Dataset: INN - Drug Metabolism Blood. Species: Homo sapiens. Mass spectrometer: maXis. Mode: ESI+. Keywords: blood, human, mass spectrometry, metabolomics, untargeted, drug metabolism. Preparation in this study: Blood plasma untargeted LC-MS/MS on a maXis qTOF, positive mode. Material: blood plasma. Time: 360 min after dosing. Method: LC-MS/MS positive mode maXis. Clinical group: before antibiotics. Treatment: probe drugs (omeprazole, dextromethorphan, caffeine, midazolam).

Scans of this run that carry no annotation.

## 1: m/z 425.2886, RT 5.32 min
133.098 67; 166.123 53; 200.945 57;
219.913 50; 220.181 77; 222.200 65;
235.091 57; 241.915 79; 254.999 122;
261.251 41; 272.831 74; 291.233 91;
336.226 38; 341.322 72; 349.316 77;
363.286 98; 366.176 50; 380.067 55;
381.326 41; 385.180 69; 385.247 57;
392.366 84; 396.242 65; 399.264 62;
407.352 67; 408.012 72; 409.279 93;
415.161 79; 420.824 81; 423.262 101;
425.289 999

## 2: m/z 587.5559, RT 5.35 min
124.086 333; 125.023 323; 125.052 333;
159.122 262; 212.080 303; 247.058 333;
253.197 383; 262.928 333; 279.082 333;
279.236 252; 289.173 303; 291.224 383;
299.136 585; 301.241 272; 319.150 505;
329.158 363; 345.249 303; 387.328 323;
414.308 252; 435.345 262; 457.319 525;
463.356 323; 468.302 343; 473.367 283;
477.386 252; 497.445 272; 501.299 293;
505.268 383; 527.305 293; 549.246 293;
558.004 323; 559.306 303; 571.196 313;
571.436 545; 584.392 525; 585.397 999

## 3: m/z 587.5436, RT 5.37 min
138.904 23; 143.969 24; 185.007 28;
201.008 25; 219.068 29; 230.132 32;
232.122 32; 257.123 25; 271.223 30;
300.154 21; 303.783 28; 342.292 29;
371.275 34; 399.087 22; 403.380 23;
413.357 25; 417.330 25; 419.334 25;
425.333 25; 430.653 27; 443.362 22;
463.339 28; 506.301 22; 507.431 22;
527.453 22; 531.310 32; 547.309 25;
558.013 37; 566.379 29; 571.445 33;
583.259 35; 584.384 22; 585.348 29;
585.409 67; 586.035 39; 587.547 999

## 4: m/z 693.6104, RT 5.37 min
123.888 69; 132.987 60; 189.094 41;
219.979 57; 300.143 46; 304.818 41;
311.299 60; 316.270 52; 346.012 43;
363.281 44; 365.797 62; 435.042 60;
439.303 43; 462.154 73; 492.924 50;
514.306 44; 522.385 89; 533.307 107;
553.844 55; 569.433 60; 577.309 57;
593.276 44; 605.377 52; 628.352 64;
633.369 46; 643.392 52; 652.550 50;
655.326 55; 655.464 73; 656.374 46;
659.146 43; 672.286 46; 677.612 44;
679.607 46; 691.350 87; 693.615 999

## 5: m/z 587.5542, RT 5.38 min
163.147 42; 173.131 47; 175.114 42;
183.028 28; 183.114 30; 185.009 50;
187.116 28; 189.839 29; 207.060 26;
221.153 28; 235.185 28; 256.827 34;
276.936 41; 283.123 40; 299.134 35;
309.206 38; 331.277 35; 339.248 33;
377.278 36; 396.314 41; 415.320 54;
417.149 33; 423.325 30; 459.334 33;
503.264 49; 506.126 32; 525.319 38;
531.299 36; 543.426 36; 549.434 38;
557.931 25; 566.381 36; 567.383 29;
568.424 33; 585.414 71; 587.548 999

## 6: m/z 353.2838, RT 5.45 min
75.027 41; 76.025 50; 77.006 122;
89.042 50; 93.068 54; 95.087 83;
96.012 73; 111.062 42; 111.103 41;
113.076 45; 117.073 123; 129.075 52;
129.105 49; 131.088 175; 167.034 84;
179.997 39; 185.007 42; 216.000 50;
227.177 52; 239.201 94; 244.213 52;
251.270 60; 255.128 49; 265.943 41;
267.249 58; 291.306 47; 295.191 96;
295.283 114; 313.208 84; 313.290 164;
331.212 45; 331.306 486; 349.318 47;
351.172 42; 351.284 47; 353.284 999

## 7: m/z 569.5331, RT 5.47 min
175.095 49; 199.134 28; 203.168 28;
257.186 40; 267.059 28; 277.213 28;
279.232 40; 279.266 28; 282.284 62;
283.281 32; 284.288 32; 291.233 28;
300.281 28; 308.238 31; 309.333 32;
310.312 51; 311.295 42; 312.294 35;
317.246 38; 321.287 28; 353.278 32;
391.332 36; 450.865 30; 500.448 32;
531.436 41; 533.343 28; 536.335 30;
549.446 112; 551.517 76; 554.530 36;
566.328 53; 566.566 70; 566.605 46;
567.398 56; 567.575 53; 569.532 999

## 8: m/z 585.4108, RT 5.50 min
95.089 134; 97.972 127; 114.066 90;
127.998 114; 184.879 117; 225.039 100;
245.115 90; 251.208 130; 279.233 167;
287.146 94; 291.161 94; 299.138 418;
327.201 241; 361.232 949; 362.240 267;
377.214 120; 413.958 97; 419.350 87;
425.326 84; 505.276 124; 511.438 110;
515.332 97; 520.258 94; 523.194 87;
542.258 97; 544.147 104; 551.293 137;
559.017 144; 564.280 100; 569.414 94;
572.357 84; 573.614 94; 583.173 90;
583.245 97; 583.400 348; 585.413 999

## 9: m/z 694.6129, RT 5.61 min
133.087 85; 135.003 90; 256.820 90;
279.237 104; 281.240 94; 305.299 114;
318.140 73; 337.287 70; 349.312 70;
353.816 85; 367.234 87; 371.042 68;
373.287 82; 384.814 82; 428.179 87;
434.205 75; 439.318 184; 441.336 68;
464.035 99; 497.355 68; 525.418 77;
598.422 109; 609.956 85; 627.406 80;
643.447 75; 651.364 75; 658.469 70;
661.441 119; 674.337 90; 675.606 194;
676.588 138; 677.577 90; 678.495 109;
678.616 75; 682.067 73; 694.615 999

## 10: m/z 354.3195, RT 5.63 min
75.014 95; 75.028 269; 79.022 115;
99.117 90; 102.046 75; 113.075 75;
115.074 55; 117.069 110; 121.067 72;
127.145 67; 129.053 102; 131.087 110;
147.083 52; 157.102 57; 159.118 107;
175.029 90; 178.136 65; 197.994 90;
234.186 60; 239.008 105; 301.257 85;
308.908 42; 309.312 67; 313.301 291;
314.281 70; 331.299 999; 332.292 47;
333.300 50; 335.301 112; 338.338 102;
349.302 102; 352.319 45; 354.321 341

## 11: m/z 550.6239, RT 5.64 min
111.085 67; 145.103 60; 149.097 93;
162.908 60; 185.091 80; 197.004 73;
201.106 71; 217.065 67; 217.091 61;
225.076 73; 237.108 54; 245.060 75;
280.186 67; 345.250 95; 369.308 67;
377.140 67; 389.284 93; 397.270 52;
402.243 86; 451.071 56; 453.341 61;
470.321 58; 485.118 56; 487.445 97;
493.313 125; 507.279 63; 507.318 58;
512.114 67; 512.422 56; 513.314 65;
515.309 52; 529.422 97; 547.434 119;
548.393 56; 548.617 80; 550.628 999

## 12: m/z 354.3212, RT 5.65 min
75.027 258; 77.006 178; 79.022 125;
99.061 122; 113.078 220; 114.994 53;
115.059 51; 123.040 42; 131.090 87;
136.071 56; 185.175 45; 213.204 91;
223.105 62; 229.135 76; 239.222 82;
253.230 100; 255.201 67; 268.299 82;
295.290 47; 313.290 134; 314.270 62;
314.304 234; 329.754 73; 330.899 40;
331.304 999; 332.302 134; 349.292 42;
352.356 67; 354.319 162

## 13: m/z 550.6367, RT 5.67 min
136.993 329; 163.066 250; 163.113 409;
175.035 930; 189.162 318; 192.940 284;
196.861 306; 197.148 443; 223.133 329;
237.109 329; 242.988 443; 278.814 533;
279.114 329; 298.341 999; 307.120 738;
309.120 341; 309.319 397; 309.950 284;
351.185 306; 367.191 306; 386.346 500;
415.208 375; 445.342 363; 449.199 250;
484.970 352; 489.270 295; 508.535 363;
509.299 272; 510.316 352; 512.388 261;
513.446 295; 517.381 318; 525.407 341;
527.398 261; 530.437 363; 535.430 465

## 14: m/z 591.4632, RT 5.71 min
121.099 153; 135.112 87; 149.131 169;
184.891 157; 196.139 108; 203.129 110;
209.121 118; 211.158 122; 221.188 85;
263.239 139; 264.249 115; 266.106 113;
277.217 169; 279.228 141; 285.227 87;
290.263 125; 307.261 136; 339.250 303;
391.359 209; 403.360 383; 443.354 129;
460.268 99; 488.276 108; 555.400 113;
557.465 155; 558.455 115; 559.469 200;
573.453 108; 575.459 245; 576.454 89;
577.483 223; 587.560 89; 588.542 397;
589.443 287; 589.546 113; 591.465 999

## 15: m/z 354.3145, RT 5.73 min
75.028 69; 77.008 66; 79.024 69;
96.017 66; 97.045 62; 99.064 150;
101.042 64; 107.061 71; 113.025 84;
113.078 109; 117.069 116; 129.072 114;
131.089 60; 140.995 135; 147.082 69;
149.097 88; 153.105 62; 187.000 60;
197.996 64; 203.179 62; 239.151 62;
245.196 84; 254.868 60; 271.131 81;
276.244 60; 285.267 79; 295.283 92;
313.115 84; 313.253 96; 313.295 290;
314.296 135; 331.307 999; 332.838 79;
349.313 77; 351.313 88; 354.318 598

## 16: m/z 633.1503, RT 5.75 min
111.047 11; 150.840 10; 206.145 11;
223.059 29; 224.065 26; 268.002 15;
269.997 10; 285.009 11; 287.004 11;
297.083 14; 298.080 11; 299.079 32;
301.057 26; 333.113 10; 343.182 14;
355.071 36; 356.058 16; 357.070 64;
357.193 12; 358.065 16; 359.068 26;
361.020 12; 371.101 16; 372.101 32;
373.101 70; 374.108 19; 378.095 11;
431.083 20; 448.124 12; 586.089 11;
594.425 10; 608.373 21; 625.374 10;
631.409 11; 631.462 19; 633.152 999

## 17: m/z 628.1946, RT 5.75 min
207.031 76; 209.007 41; 223.064 584;
224.068 40; 225.043 96; 225.064 80;
267.000 169; 281.048 109; 283.053 75;
285.009 180; 286.008 58; 287.013 62;
297.082 164; 298.079 64; 299.062 295;
300.064 50; 303.023 40; 341.008 40;
343.020 81; 355.069 999; 356.069 272;
357.072 177; 359.028 118; 359.059 59;
360.021 59; 361.023 43; 371.103 740;
372.102 370; 373.097 195; 374.104 105;
429.088 192; 430.094 89; 431.096 51;
445.121 273; 446.118 59; 447.129 41

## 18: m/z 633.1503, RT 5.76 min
147.064 11; 198.158 8; 209.031 14;
224.062 10; 225.066 11; 228.042 8;
268.998 14; 281.053 13; 283.047 11;
289.006 9; 297.085 21; 298.077 15;
299.085 15; 301.056 9; 331.104 11;
355.074 19; 355.234 9; 356.069 43;
357.068 33; 358.091 16; 359.038 15;
359.067 14; 360.058 8; 371.096 33;
372.103 27; 373.098 66; 374.101 13;
374.123 11; 375.091 11; 391.122 9;
432.089 14; 447.140 8; 448.129 10;
631.236 10; 631.455 21; 633.153 999

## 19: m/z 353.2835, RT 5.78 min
75.026 232; 109.100 71; 111.010 84;
111.063 63; 113.078 65; 117.076 80;
139.151 52; 145.104 73; 147.075 67;
148.893 36; 165.090 71; 173.137 92;
203.028 82; 273.882 38; 289.176 71;
293.137 65; 295.296 82; 309.000 75;
313.266 44; 313.299 180; 315.969 59;
331.307 115; 332.308 92; 350.314 59;
353.282 999

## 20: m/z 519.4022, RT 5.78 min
219.138 29; 237.144 52; 239.161 643;
240.163 34; 293.209 45; 303.230 36;
304.234 40; 321.242 47; 517.390 212;
519.403 999

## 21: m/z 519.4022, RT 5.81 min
239.160 999; 240.169 172; 303.229 119;
304.231 152; 516.398 44; 517.384 139;
519.399 612

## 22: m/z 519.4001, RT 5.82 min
83.086 31; 87.046 35; 131.087 34;
189.163 46; 238.780 33; 239.162 740;
240.167 79; 303.227 181; 304.232 52;
361.277 44; 377.351 39; 385.313 35;
391.358 45; 503.411 95; 504.407 41;
505.423 49; 517.329 37; 517.402 43;
519.399 999

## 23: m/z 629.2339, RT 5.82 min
121.014 45; 131.068 50; 153.000 44;
207.032 77; 294.278 45; 299.131 77;
300.072 44; 309.110 53; 331.101 999;
332.103 214; 337.170 45; 343.102 287;
344.106 173; 355.064 94; 359.333 45;
371.106 102; 392.297 57; 394.313 42;
429.082 42; 429.157 50; 446.994 49;
545.310 48; 562.956 58; 567.326 45;
593.411 59; 627.401 59; 629.232 493

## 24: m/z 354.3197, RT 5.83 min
77.006 244; 86.986 71; 99.064 83;
101.042 71; 113.077 55; 113.127 43;
117.071 135; 125.131 76; 129.073 81;
131.033 95; 147.084 199; 148.082 69;
179.139 88; 218.202 85; 224.017 81;
230.140 71; 258.861 52; 261.028 45;
283.027 45; 295.286 74; 306.084 47;
308.891 52; 313.235 52; 313.295 287;
314.285 64; 327.103 71; 331.301 999;
332.308 133; 332.920 83; 343.095 47;
344.138 83; 349.310 62; 352.205 95;
354.321 237

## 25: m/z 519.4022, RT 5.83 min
99.064 40; 115.041 40; 123.081 47;
135.114 46; 188.046 43; 239.161 996;
240.166 190; 257.194 43; 295.227 61;
303.231 124; 304.230 78; 357.253 45;
371.329 45; 467.385 49; 469.403 58;
483.340 87; 487.412 66; 503.397 106;
505.426 132; 516.282 51; 517.299 70;
517.381 186; 519.402 999

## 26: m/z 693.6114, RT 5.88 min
107.966 28; 123.040 25; 192.972 28;
212.792 24; 321.130 21; 340.776 21;
368.220 34; 376.043 20; 378.740 28;
395.300 23; 409.310 22; 439.328 49;
443.116 23; 451.287 21; 539.453 30;
546.296 35; 548.453 24; 615.042 26;
627.448 21; 632.521 25; 634.461 23;
636.456 25; 646.420 39; 647.285 21;
648.374 30; 649.373 26; 656.397 30;
675.615 104; 676.597 67; 677.589 21;
678.578 25; 690.504 27; 691.095 34;
691.472 24; 691.797 30; 693.614 999

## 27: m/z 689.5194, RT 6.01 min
139.034 102; 140.064 118; 196.862 142;
224.028 183; 239.052 215; 246.075 118;
303.228 122; 336.174 114; 352.967 118;
372.108 126; 397.128 122; 406.851 114;
410.175 138; 439.310 130; 521.258 199;
521.429 150; 553.030 106; 565.310 114;
574.763 102; 580.398 114; 616.443 102;
619.591 138; 624.385 102; 633.283 142;
646.413 150; 651.218 146; 652.234 114;
657.442 106; 673.974 130; 675.609 207;
685.438 110; 686.471 329; 686.796 158;
687.399 118; 687.454 288; 689.515 999

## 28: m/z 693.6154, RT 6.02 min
117.964 38; 157.978 42; 172.104 44;
181.050 30; 197.112 29; 244.840 32;
393.202 35; 402.672 33; 412.203 38;
417.985 38; 426.238 28; 429.132 29;
437.211 28; 439.308 91; 440.320 33;
457.381 59; 474.578 29; 492.060 29;
528.221 38; 577.386 29; 600.383 52;
635.120 35; 643.460 30; 646.416 64;
647.426 45; 648.423 38; 651.250 34;
653.411 34; 672.304 30; 675.606 158;
676.604 134; 677.009 35; 677.593 47;
678.604 47; 690.516 51; 693.618 999

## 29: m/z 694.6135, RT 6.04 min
163.910 72; 179.055 123; 196.872 69;
227.129 97; 231.063 67; 275.219 85;
328.837 69; 356.179 100; 360.757 85;
411.782 64; 412.192 64; 439.309 115;
440.311 64; 521.264 82; 529.253 87;
536.326 85; 558.681 97; 582.433 77;
630.934 92; 635.422 92; 646.443 143;
647.424 125; 651.327 72; 652.526 67;
654.455 69; 657.406 74; 663.454 179;
675.597 520; 675.647 182; 676.600 69;
677.581 113; 677.685 72; 680.159 108;
691.451 102; 692.707 67; 694.613 999

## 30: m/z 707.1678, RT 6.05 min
80.950 26; 151.038 24; 166.046 27;
251.133 37; 286.167 25; 297.010 22;
298.073 48; 312.872 21; 338.725 21;
355.072 80; 357.074 67; 359.060 21;
365.263 25; 371.097 44; 372.107 30;
373.095 37; 382.766 26; 447.110 24;
460.694 25; 543.668 28; 547.365 21;
552.680 29; 576.421 22; 577.196 20;
589.389 41; 591.382 26; 627.040 29;
646.365 27; 661.674 30; 665.063 22;
695.282 35; 695.387 23; 703.425 27;
704.432 24; 705.473 36; 707.165 999

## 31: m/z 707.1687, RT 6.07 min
149.047 11; 223.066 11; 224.069 15;
225.067 14; 266.995 9; 281.045 12;
282.046 17; 284.054 10; 299.060 25;
300.082 14; 301.063 14; 315.114 9;
341.013 15; 342.016 12; 355.067 9;
356.071 26; 357.066 26; 358.062 13;
360.032 9; 361.025 10; 371.099 37;
372.100 19; 373.101 38; 374.094 33;
375.085 12; 389.022 10; 429.088 10;
430.091 11; 432.085 12; 445.123 23;
446.821 9; 447.116 31; 537.056 10;
635.452 11; 704.540 11; 707.168 999

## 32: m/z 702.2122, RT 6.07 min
167.053 49; 223.062 292; 224.061 158;
225.044 110; 226.045 46; 266.997 145;
281.049 301; 285.009 72; 297.084 233;
298.086 98; 299.064 176; 300.061 101;
301.061 131; 323.374 52; 341.023 120;
342.023 105; 355.069 999; 356.073 278;
357.070 133; 359.027 321; 360.022 192;
361.025 49; 371.101 886; 371.159 49;
372.103 378; 373.089 117; 374.077 55;
418.987 57; 429.094 294; 430.087 74;
431.083 89; 445.121 243; 446.120 272;
643.412 50; 663.453 115; 664.450 58

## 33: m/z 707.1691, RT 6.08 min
223.064 19; 224.063 5; 225.061 9;
268.000 7; 286.008 5; 297.086 13;
298.084 14; 299.063 15; 301.060 17;
343.013 11; 355.070 21; 356.071 11;
357.070 16; 358.068 13; 359.034 8;
361.038 6; 371.102 26; 372.066 6;
372.104 14; 373.099 24; 375.090 11;
376.111 7; 418.036 6; 429.089 7;
430.083 15; 431.087 19; 432.085 6;
445.121 11; 446.128 14; 447.120 14;
448.124 9; 520.117 5; 644.012 11;
704.541 8; 707.169 999

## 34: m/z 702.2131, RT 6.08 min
149.044 154; 221.084 65; 223.064 418;
224.069 43; 225.039 69; 226.041 47;
266.992 90; 267.999 80; 281.049 156;
282.056 54; 285.010 85; 297.080 153;
299.063 408; 300.076 47; 341.014 161;
343.013 58; 355.072 539; 356.069 293;
357.069 103; 359.026 146; 360.025 67;
371.101 999; 372.101 277; 373.098 182;
429.087 273; 430.092 158; 431.085 84;
445.120 372; 446.131 86; 447.124 96;
448.110 46; 503.115 53; 663.479 45

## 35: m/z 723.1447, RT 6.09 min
268.937 113; 282.280 105; 323.157 75;
336.954 94; 348.847 180; 376.740 116;
379.328 139; 429.049 98; 429.091 83;
441.302 79; 449.119 98; 456.337 146;
465.827 86; 488.341 128; 517.425 98;
542.842 105; 551.856 109; 555.431 90;
555.836 94; 559.500 222; 580.656 154;
598.556 94; 605.404 83; 614.886 131;
644.985 86; 650.054 83; 661.043 79;
663.447 252; 685.455 229; 686.476 116;
720.482 244; 720.575 124; 720.972 135;
721.350 90; 721.424 83; 723.146 999

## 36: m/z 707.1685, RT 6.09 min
89.060 13; 160.954 11; 172.112 15;
174.914 12; 193.083 11; 201.998 13;
224.062 12; 271.002 10; 277.209 10;
299.077 13; 302.170 10; 323.012 10;
355.030 13; 356.072 17; 357.070 42;
358.982 11; 359.021 21; 360.043 14;
371.101 19; 372.100 22; 373.098 23;
375.105 11; 429.028 11; 429.093 11;
446.125 13; 508.543 10; 539.096 13;
550.132 11; 622.875 11; 641.499 10;
646.167 11; 647.437 12; 662.918 10;
705.286 10; 705.520 11; 707.169 999

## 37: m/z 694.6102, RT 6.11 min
80.950 307; 83.086 466; 107.968 363;
117.957 670; 121.015 511; 144.075 352;
175.132 454; 184.893 488; 247.168 341;
254.816 329; 266.849 375; 293.121 295;
297.790 295; 358.004 295; 395.335 488;
397.195 477; 397.892 443; 439.149 443;
559.571 398; 560.501 329; 560.527 454;
573.496 295; 646.427 341; 654.742 363;
655.428 534; 663.435 488; 664.450 432;
675.382 352; 675.610 999; 676.481 386;
676.599 568; 677.576 522; 678.583 477;
681.024 363; 691.455 307; 691.508 386

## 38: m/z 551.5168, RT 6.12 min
80.949 395; 85.102 221; 137.134 251;
143.980 215; 157.982 197; 169.017 174;
197.192 287; 200.175 179; 221.189 203;
235.241 221; 240.189 185; 262.921 215;
278.218 209; 282.264 269; 287.268 168;
295.260 203; 296.261 191; 297.290 221;
298.354 179; 299.302 257; 313.836 323;
317.318 203; 352.303 168; 355.273 179;
384.220 179; 437.285 168; 446.802 179;
474.473 179; 489.465 215; 512.956 203;
513.314 221; 513.417 191; 533.447 227;
535.520 191; 536.467 299; 551.512 999

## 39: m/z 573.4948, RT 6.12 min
107.964 114; 136.021 117; 145.104 111;
173.153 93; 175.152 144; 218.913 114;
234.830 111; 239.182 93; 242.066 87;
269.123 93; 277.801 90; 281.903 66;
287.107 96; 296.762 99; 303.317 69;
305.060 81; 311.803 87; 391.020 123;
399.077 75; 405.373 196; 409.265 84;
429.357 114; 431.917 108; 466.884 114;
471.778 78; 477.433 99; 488.769 72;
489.398 87; 517.475 87; 525.982 75;
555.440 114; 556.435 78; 559.469 259;
570.313 69; 571.420 220; 573.495 999

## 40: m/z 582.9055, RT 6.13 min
90.972 80; 147.118 67; 205.083 58;
224.063 73; 286.144 73; 287.126 60;
299.139 999; 299.311 71; 300.143 175;
309.258 71; 326.951 62; 340.856 60;
343.210 95; 354.977 67; 367.270 95;
409.878 78; 415.759 62; 422.749 69;
449.381 55; 465.894 53; 466.215 51;
504.134 80; 511.692 58; 526.384 73;
527.451 60; 527.475 67; 536.331 73;
545.025 87; 547.508 60; 551.338 87;
572.173 91; 579.316 64; 579.482 102;
580.431 67; 580.707 82; 582.899 344
